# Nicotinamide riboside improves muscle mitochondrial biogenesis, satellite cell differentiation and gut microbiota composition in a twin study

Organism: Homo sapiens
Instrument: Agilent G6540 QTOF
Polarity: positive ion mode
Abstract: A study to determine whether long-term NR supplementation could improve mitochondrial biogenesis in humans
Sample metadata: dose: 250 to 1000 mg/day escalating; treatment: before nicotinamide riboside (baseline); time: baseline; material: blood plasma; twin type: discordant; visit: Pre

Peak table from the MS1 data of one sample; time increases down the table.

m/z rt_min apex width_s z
143.119 3.73 6.2e2 9 -
128.081 3.73 4.4e2 5 -
665.457 3.73 4.0e2 6 -
223.217 3.74 5.3e2 12 -
659.517 3.74 4.6e2 13 -
615.487 3.75 6.4e2 29 -
262.254 3.75 6.0e2 2 -
679.513 3.75 5.6e2 15 -
172.852 3.75 5.1e2 13 -
565.567 3.75 5.0e2 18 -
185.164 3.75 4.6e2 2 -
350.327 3.76 2.3e3 35 -
282.278 3.76 8.1e2 11 -
122.054 3.76 6.8e2 16 -
286.129 3.77 1.9e3 4 -
380.337 3.77 1.6e3 64 -
227.170 3.77 1.2e3 12 -
453.397 3.77 8.9e2 24 -
251.155 3.77 6.6e2 4 -
164.074 3.78 2.2e3 7 -
226.177 3.78 7.4e2 16 -
147.048 3.79 1.0e3 7 -
497.424 3.79 8.1e2 18 -
157.134 3.79 6.2e2 18 -
202.918 3.79 6.2e2 5 -
540.447 3.80 1.5e3 53 -
96.922 3.80 9.9e2 15 -
312.325 3.80 9.0e2 29 -
285.297 3.80 6.9e2 27 -
172.097 3.80 5.8e2 7 -
601.470 3.80 5.1e2 12 -
385.350 3.80 5.1e2 18 -
453.342 3.80 4.8e2 6 -
584.473 3.81 1.3e3 28 -
409.371 3.81 9.8e2 8 -
263.166 3.81 8.5e2 5 -
358.092 3.81 5.7e2 22 -
157.169 3.81 4.4e2 11 -
422.302 3.81 3.9e2 13 -
158.154 3.82 9.3e2 20 -
707.491 3.82 8.1e2 28 -
131.162 3.82 4.2e2 17 -
384.347 3.83 1.2e3 30 -
309.296 3.84 6.6e2 6 -
701.409 3.84 5.0e2 15 -
214.182 3.84 4.6e2 6 -
319.284 3.84 4.2e2 14 -
556.442 3.85 1.7e3 49 -
537.535 3.85 1.2e3 16 -
377.327 3.85 9.7e2 51 -
541.451 3.85 7.3e2 19 -
391.285 3.85 7.1e2 10 -
281.090 3.85 6.5e2 7 -
234.099 3.85 5.0e2 6 -
311.314 3.86 1.2e3 16 -
469.393 3.86 8.0e2 46 -
708.496 3.86 7.1e2 9 -
257.224 3.86 5.7e2 10 -
262.253 3.86 5.3e2 9 -
402.098 3.86 5.2e2 13 -
193.142 3.86 5.1e2 7 -
372.274 3.86 4.9e2 14 -
688.513 3.86 4.7e2 7 -
466.292 3.86 4.4e2 14 -
175.108 3.87 1.5e3 8 -
308.294 3.87 1.5e3 31 -
464.193 3.87 1.3e3 6 1
212.146 3.87 9.7e2 8 -
195.186 3.87 6.1e2 6 -
195.146 3.87 5.3e2 7 -
408.368 3.88 2.1e3 70 -
186.827 3.88 5.9e2 3 -
391.342 3.88 5.5e2 39 -
224.129 3.88 5.0e2 9 -
347.318 3.88 4.5e2 3 -
229.199 3.88 4.3e2 9 -
512.416 3.89 2.0e3 56 -
288.290 3.89 1.8e3 51 -
213.197 3.89 6.3e2 4 -
257.221 3.89 5.5e2 5 -
174.124 3.89 5.0e2 5 -
200.131 3.89 4.6e2 5 -
672.526 3.89 4.6e2 4 -
658.509 3.90 9.5e2 45 -
208.135 3.90 5.7e2 10 -
114.091 3.90 4.5e2 12 -
283.178 3.90 4.0e2 5 -
124.087 3.91 2.2e3 57 -
663.453 3.91 1.9e3 32 1
272.233 3.91 5.8e2 9 -
209.164 3.91 3.9e2 7 -
364.341 3.92 1.5e3 58 -
226.181 3.92 7.5e2 8 -
363.310 3.92 6.3e2 14 -
538.537 3.92 6.0e2 9 -
139.051 3.92 5.5e2 9 -
81.987 3.92 5.1e2 26 -
288.226 3.92 4.9e2 10 -
453.346 3.92 4.4e2 6 -
484.383 3.92 4.3e2 7 -
125.070 3.92 3.9e2 6 -
185.165 3.93 5.6e2 12 -
337.143 3.93 5.2e2 13 -
319.288 3.93 5.0e2 4 -
157.170 3.93 4.8e2 10 -
59.060 3.93 3.9e2 5 -
228.196 3.94 2.2e3 21 -
428.337 3.94 8.1e2 12 -
234.221 3.94 7.0e2 10 -
141.066 3.94 4.7e2 5 -
251.154 3.94 4.0e2 5 -
702.535 3.95 8.8e2 7 -
289.293 3.95 5.9e2 20 -
439.382 3.96 1.5e3 41 -
227.173 3.96 1.1e3 12 -
126.110 3.96 4.9e2 12 -
483.409 3.97 1.3e3 52 -
242.223 3.97 8.2e2 30 -
114.065 3.97 7.7e2 26 -
213.196 3.97 5.6e2 15 -
601.469 3.97 4.7e2 7 -
452.395 3.98 2.2e3 60 -
614.484 3.98 1.6e3 62 -
212.144 3.98 1.2e3 48 -
316.321 3.98 7.1e2 23 -
242.221 3.98 5.6e2 6 -
213.142 3.98 5.4e2 13 -
200.165 3.98 5.3e2 4 -
181.169 3.98 4.4e2 20 -
398.372 3.98 3.8e2 4 -
395.356 3.99 1.2e3 42 -
527.434 3.99 1.1e3 37 -
122.061 3.99 9.7e2 4 -
513.420 3.99 7.7e2 59 -
358.096 3.99 5.1e2 7 -
145.985 3.99 4.2e2 12 -
142.098 3.99 4.1e2 10 -
178.086 4.00 2.2e3 5 -
378.324 4.00 6.4e2 14 -
222.113 4.00 5.7e2 9 -
131.162 4.00 5.7e2 9 -
98.919 4.00 4.3e2 7 -
206.190 4.01 4.6e2 9 -
199.181 4.01 4.4e2 15 -
672.520 4.01 3.9e2 10 -
153.138 4.02 4.2e2 7 -
237.168 4.03 4.5e2 9 -
237.232 4.04 7.8e2 14 -
273.122 4.06 1.2e3 4 -
227.176 4.06 9.4e2 2 -
322.286 4.06 8.7e2 8 -
199.130 4.06 6.2e2 16 -
224.128 4.06 4.9e2 4 -
257.148 4.07 1.8e3 4 -
425.365 4.07 9.0e2 4 -
204.171 4.07 6.3e2 4 -
557.446 4.07 5.8e2 27 -
364.306 4.07 5.5e2 9 -
300.203 4.07 4.4e2 21 -
143.118 4.08 1.2e3 12 -
111.091 4.08 4.6e2 21 -
89.060 4.08 4.2e2 13 -
337.312 4.09 3.9e2 6 -
336.312 4.11 9.3e2 10 -
280.238 4.11 4.5e2 4 -
498.400 4.11 4.1e2 8 -
378.330 4.12 5.2e2 5 -
408.332 4.12 4.0e2 16 -
285.300 4.13 5.9e2 13 -
665.461 4.13 4.7e2 12 -
528.434 4.13 4.2e2 6 -
157.133 4.14 6.1e2 9 -
152.071 4.15 1.4e3 4 -
266.223 4.15 7.7e2 42 -
680.517 4.15 6.3e2 8 -
358.092 4.15 5.9e2 4 -
422.347 4.15 5.0e2 8 -
283.174 4.15 4.9e2 24 -
453.346 4.15 4.1e2 18 -
428.385 4.16 5.8e2 8 -
109.076 4.16 5.7e2 10 -
146.091 4.16 5.6e2 5 -
214.185 4.16 4.1e2 6 -
203.064 4.17 6.2e2 27 -
185.164 4.17 4.6e2 12 -
202.180 4.17 4.2e2 8 -
141.101 4.17 4.1e2 18 -
234.222 4.17 3.8e2 7 -
175.072 4.18 1.1e3 5 -
188.128 4.18 5.9e2 4 -
62.060 4.18 4.9e2 4 -
440.383 4.18 4.2e2 10 -
391.338 4.18 4.1e2 6 -
151.096 4.20 2.2e3 67 -
174.124 4.20 6.2e2 11 -
181.133 4.20 5.9e2 7 -
378.324 4.20 5.7e2 13 -
198.160 4.20 5.4e2 7 -
724.506 4.20 4.6e2 3 1
385.350 4.20 4.6e2 12 -
644.490 4.20 4.4e2 10 -
256.174 4.20 4.2e2 10 -
139.123 4.21 1.5e3 32 -
679.510 4.21 8.6e2 15 -
210.160 4.21 7.0e2 11 -
243.136 4.21 6.8e2 9 -
145.985 4.21 6.0e2 5 -
272.234 4.21 5.8e2 3 -
168.122 4.22 7.9e2 10 -
155.118 4.22 6.8e2 20 -
72.079 4.22 4.2e2 6 -
565.567 4.23 6.3e2 34 -
325.200 4.23 5.1e2 5 -
529.224 4.23 4.2e2 4 -
473.135 4.23 4.1e2 5 -
410.348 4.23 4.0e2 11 -
131.049 4.24 2.1e3 3 -
149.060 4.24 2.0e3 4 -
828.531 4.24 9.7e2 4 1
210.050 4.24 8.5e2 4 -
246.107 4.24 8.1e2 4 -
103.053 4.24 7.0e2 6 -
312.325 4.24 6.4e2 24 -
453.396 4.24 6.1e2 8 -
309.295 4.24 4.8e2 9 -
496.338 4.24 4.6e2 13 -
431.185 4.24 4.1e2 2 -
381.339 4.25 7.8e2 7 -
513.416 4.25 6.3e2 9 -
226.024 4.25 6.2e2 4 -
351.329 4.25 5.8e2 25 -
382.379 4.25 5.0e2 6 -
688.520 4.25 4.1e2 27 -
129.103 4.26 1.1e3 15 -
114.064 4.26 8.4e2 17 -
199.132 4.26 5.2e2 7 -
428.337 4.27 7.8e2 21 -
312.231 4.27 7.4e2 3 -
396.358 4.27 5.3e2 12 -
131.162 4.27 4.1e2 7 -
129.102 4.28 1.2e3 20 -
226.183 4.28 6.8e2 19 -
432.123 4.28 4.0e2 4 -
372.347 4.28 3.9e2 9 -
311.242 4.28 3.9e2 5 -
222.110 4.29 6.2e2 6 -
392.290 4.29 4.7e2 18 -
143.154 4.29 3.8e2 4 -
172.098 4.30 1.6e3 4 -
336.316 4.30 7.9e2 9 -
498.405 4.30 5.1e2 4 -
169.097 4.30 4.3e2 10 -
234.223 4.30 3.9e2 9 -
337.143 4.31 1.7e3 10 -
244.191 4.31 9.6e2 11 -
394.164 4.31 8.3e2 7 -
794.551 4.31 7.8e2 4 1
257.224 4.31 7.5e2 10 -
435.176 4.31 5.1e2 4 -
440.385 4.31 4.1e2 9 -
202.119 4.32 1.5e3 6 -
239.148 4.32 1.1e3 11 -
188.127 4.32 8.8e2 2 -
312.157 4.32 7.6e2 9 -
469.434 4.32 7.0e2 4 -
408.180 4.32 6.5e2 28 -
80.947 4.32 6.4e2 5 -
424.199 4.32 6.1e2 4 -
227.155 4.32 5.9e2 6 -
469.396 4.32 5.6e2 4 -
364.142 4.32 5.6e2 7 -
213.197 4.32 4.8e2 6 -
347.312 4.32 4.7e2 7 -
710.205 4.32 4.5e2 14 -
175.107 4.33 8.0e2 12 -
117.058 4.34 1.1e3 4 -
281.111 4.34 6.0e2 3 -
170.128 4.34 5.7e2 12 -
131.071 4.34 5.0e2 7 -
130.065 4.35 1.9e3 4 -
375.098 4.35 1.4e3 6 -
142.065 4.35 1.4e3 3 -
249.136 4.35 1.1e3 4 -
196.024 4.35 8.0e2 3 -
432.121 4.35 7.8e2 4 -
446.136 4.35 6.8e2 6 -
381.336 4.35 5.0e2 3 -
598.252 4.35 4.3e2 5 -
430.158 4.35 3.9e2 7 -
249.062 4.36 2.2e3 5 -
265.035 4.36 1.4e3 4 -
170.060 4.36 1.3e3 4 -
115.054 4.36 1.3e3 4 -
473.133 4.36 8.1e2 3 -
359.126 4.36 7.3e2 6 -
497.424 4.36 7.2e2 9 -
133.084 4.36 6.8e2 4 -
867.545 4.36 6.7e2 3 1
679.513 4.36 6.2e2 5 -
475.133 4.36 5.8e2 4 -
541.233 4.36 5.6e2 4 -
195.186 4.36 5.0e2 8 -
160.076 4.36 4.4e2 4 -
227.176 4.37 9.5e2 4 -
222.113 4.37 8.0e2 4 -
402.097 4.37 7.0e2 4 -
218.093 4.37 5.2e2 4 -
266.226 4.37 4.6e2 6 -
115.086 4.38 2.1e3 3 -
251.185 4.38 6.8e2 17 -
199.130 4.38 5.4e2 5 -
237.169 4.38 4.7e2 21 -
171.149 4.39 6.0e2 20 -
197.128 4.39 4.8e2 6 -
122.095 4.39 4.7e2 4 -
336.317 4.40 8.7e2 18 -
72.081 4.40 8.6e2 4 -
272.233 4.40 6.5e2 8 -
285.296 4.40 6.2e2 4 -
157.170 4.40 5.9e2 9 -
214.184 4.40 3.8e2 9 -
359.124 4.41 7.8e2 16 -
469.392 4.41 6.1e2 20 -
105.041 4.41 6.0e2 10 -
227.155 4.41 5.2e2 6 -
185.167 4.41 4.7e2 7 -
316.323 4.41 4.3e2 4 -
380.259 4.42 5.6e2 6 -
276.194 4.42 5.4e2 10 -
223.154 4.43 5.4e2 8 -
82.029 4.43 4.1e2 11 -
195.184 4.44 5.0e2 6 -
235.135 4.44 4.8e2 6 -
708.495 4.44 4.3e2 21 -
105.954 4.45 9.6e2 24 -
237.233 4.45 5.5e2 10 -
158.155 4.45 4.4e2 3 -
136.110 4.45 3.9e2 5 -
157.136 4.45 3.9e2 4 -
142.097 4.46 9.7e2 7 -
276.198 4.46 5.4e2 4 -
435.321 4.46 5.3e2 12 -
199.133 4.46 4.2e2 8 -
295.211 4.47 6.2e2 16 -
170.129 4.47 5.6e2 3 -
181.134 4.47 4.4e2 9 -
601.473 4.47 3.8e2 12 -
339.345 4.48 9.9e2 21 -
156.113 4.48 7.4e2 23 -
243.135 4.48 5.9e2 13 -
114.055 4.49 1.5e3 13 -
263.140 4.49 1.5e3 3 -
382.376 4.49 8.3e2 12 -
316.320 4.49 5.1e2 25 -
145.098 4.49 4.4e2 6 -
628.498 4.50 6.4e2 13 -
131.162 4.50 3.9e2 16 -
162.113 4.51 1.1e3 4 -
537.532 4.51 1.0e3 16 -
226.159 4.51 9.1e2 27 -
202.117 4.51 7.5e2 6 -
102.091 4.51 6.9e2 3 -
59.060 4.51 6.7e2 13 -
644.491 4.51 6.0e2 15 -
351.330 4.51 4.3e2 16 -
556.441 4.52 1.1e3 22 -
210.162 4.52 6.5e2 7 -
136.112 4.52 4.5e2 15 -
358.367 4.52 4.2e2 5 -
391.284 4.53 1.4e3 32 -
226.163 4.53 9.1e2 7 -
122.055 4.53 7.7e2 9 -
432.125 4.53 3.8e2 8 -
337.143 4.54 1.4e3 8 -
384.347 4.54 1.1e3 32 1
794.550 4.54 9.0e2 6 1
69.069 4.54 4.6e2 2 -
312.161 4.54 4.5e2 5 -
644.400 4.55 7.9e2 2 -
180.049 4.55 7.3e2 2 -
322.284 4.55 6.4e2 7 -
428.340 4.55 5.2e2 4 -
115.085 4.55 4.2e2 9 -
193.143 4.56 9.1e2 13 -
469.434 4.56 5.4e2 5 -
377.324 4.57 7.2e2 10 -
276.196 4.58 7.3e2 12 -
430.161 4.58 5.7e2 9 -
149.022 4.58 4.7e2 10 -
150.113 4.58 4.4e2 7 -
206.101 4.58 4.2e2 5 -
195.185 4.58 3.9e2 10 -
158.068 4.59 1.4e3 9 -
664.453 4.59 8.1e2 8 -
428.335 4.59 4.7e2 7 -
158.153 4.59 4.0e2 13 -
435.322 4.60 4.6e2 6 -
198.158 4.60 4.2e2 9 -
192.138 4.61 2.1e3 54 -
80.947 4.61 9.5e2 7 -
